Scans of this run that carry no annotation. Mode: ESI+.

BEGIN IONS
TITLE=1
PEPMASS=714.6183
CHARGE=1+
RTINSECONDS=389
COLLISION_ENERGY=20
57.034 15
59.050 100
101.060 19
101.097 16
115.076 17
117.091 55
157.123 15
175.133 33
184.074 21
233.175 22
END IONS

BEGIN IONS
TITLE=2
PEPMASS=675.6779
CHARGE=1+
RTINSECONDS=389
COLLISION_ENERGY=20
57.034 5
59.050 23
115.076 7
117.091 17
175.133 9
184.073 3
233.175 4
507.265 9
563.329 84
619.391 100
END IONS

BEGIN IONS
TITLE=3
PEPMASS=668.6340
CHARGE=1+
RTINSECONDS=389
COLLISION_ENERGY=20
57.034 22
59.050 98
87.045 16
115.076 27
117.091 61
175.133 26
199.133 32
233.175 25
283.263 100
311.295 75
END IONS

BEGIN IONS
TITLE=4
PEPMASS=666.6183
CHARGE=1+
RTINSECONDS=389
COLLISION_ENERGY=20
59.050 51
117.091 31
175.133 14
496.269 14
497.273 31
498.275 34
553.335 64
554.338 100
609.398 30
610.401 97
END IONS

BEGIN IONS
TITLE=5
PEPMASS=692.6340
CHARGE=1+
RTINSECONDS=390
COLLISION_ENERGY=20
59.050 100
71.075 63
71.079 28
73.029 18
87.045 24
115.076 20
117.091 50
175.133 34
233.173 28
551.502 30
END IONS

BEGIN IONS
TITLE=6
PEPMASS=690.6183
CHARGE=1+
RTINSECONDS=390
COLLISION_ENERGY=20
57.034 15
59.050 100
87.045 13
108.086 13
115.076 21
117.091 50
171.138 18
175.133 33
184.073 17
233.175 21
END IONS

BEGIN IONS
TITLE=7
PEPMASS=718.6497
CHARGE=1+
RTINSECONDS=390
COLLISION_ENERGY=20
57.034 18
59.050 100
87.045 10
101.097 10
115.076 17
117.091 47
175.133 35
184.073 67
233.174 23
577.518 50
END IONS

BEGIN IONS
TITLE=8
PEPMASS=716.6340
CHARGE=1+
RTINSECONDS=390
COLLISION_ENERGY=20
57.034 4
59.050 16
63.945 5
101.060 21
117.091 12
133.086 5
175.133 5
184.074 4
233.175 4
575.504 100
END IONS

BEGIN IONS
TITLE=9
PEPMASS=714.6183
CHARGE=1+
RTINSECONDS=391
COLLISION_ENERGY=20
57.034 17
59.050 100
99.081 16
115.075 15
117.091 50
157.122 13
168.107 13
175.133 25
184.073 19
233.175 18
END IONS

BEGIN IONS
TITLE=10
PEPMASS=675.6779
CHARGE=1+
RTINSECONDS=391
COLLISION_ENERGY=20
57.034 4
59.050 23
115.076 5
117.091 15
175.133 8
233.175 5
413.224 5
507.267 8
563.329 89
619.391 100
END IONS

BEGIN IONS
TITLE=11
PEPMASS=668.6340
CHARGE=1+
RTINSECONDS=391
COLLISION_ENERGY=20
59.050 100
87.045 19
115.075 22
117.091 44
175.133 32
199.133 41
215.127 16
233.174 22
283.263 66
311.295 80
END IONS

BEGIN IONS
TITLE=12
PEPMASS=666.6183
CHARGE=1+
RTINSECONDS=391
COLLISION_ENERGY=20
59.050 39
117.091 22
175.133 13
497.272 35
498.275 36
552.331 12
553.335 60
554.338 100
609.399 23
610.400 94
END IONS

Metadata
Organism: Homo sapiens
MS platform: Thermo Q Exactive Plus Orbitrap
This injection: clinical group: obese; material: adipose tissue; depot location: Visceral
Study: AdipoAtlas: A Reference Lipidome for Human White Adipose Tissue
